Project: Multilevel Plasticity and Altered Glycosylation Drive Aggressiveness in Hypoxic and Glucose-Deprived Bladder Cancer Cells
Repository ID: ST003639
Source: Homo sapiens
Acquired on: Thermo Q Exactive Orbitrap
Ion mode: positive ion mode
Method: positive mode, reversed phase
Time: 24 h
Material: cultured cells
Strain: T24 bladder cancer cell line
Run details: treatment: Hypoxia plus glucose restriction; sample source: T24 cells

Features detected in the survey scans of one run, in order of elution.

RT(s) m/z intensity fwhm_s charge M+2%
63 174.9534 2.6e5 24 - -
63 177.9577 2.6e5 21 - -
63 148.9767 2.2e5 8 - -
63 193.9206 1.8e5 32 - -
63 109.5220 1.4e5 12 - -
63 181.9795 1.4e5 35 - -
63 153.9933 1.2e5 13 - -
63 136.0385 9.1e4 20 - -
63 261.9078 8.8e4 15 - -
63 152.9949 7.6e4 19 - -
63 104.9638 7.3e4 20 - -
63 170.9610 7.1e4 13 - -
63 117.9548 6.9e4 12 - -
63 115.9641 6.5e4 5 - -
63 199.1804 4.7e4 25 - -
63 203.9520 4.6e4 15 - -
63 259.9472 4.5e4 11 - -
63 213.9693 4.3e4 16 - -
63 222.9195 4.2e4 9 - -
65 136.0311 2.0e5 24 - -
65 99.0143 1.8e5 12 - -
65 94.0457 1.5e5 13 - -
65 215.9025 1.4e5 15 - -
65 136.0172 1.4e5 21 - -
65 195.9682 1.2e5 38 - -
65 174.4554 9.7e4 40 - -
65 192.9332 8.4e4 32 - -
65 144.0429 8.2e4 15 - -
65 245.9355 6.1e4 8 - -
65 192.9237 5.4e4 24 - -
65 255.9379 4.9e4 8 - -
65 133.0739 4.9e4 9 - -
65 190.1590 4.7e4 23 - -
65 199.1303 4.7e4 8 - -
66 111.0237 2.3e5 23 - -
66 151.9374 1.5e5 30 - -
66 299.9050 1.5e5 40 - -
66 283.9327 9.6e4 46 - -
66 88.5098 9.0e4 11 - -
66 173.9566 8.9e4 59 - -
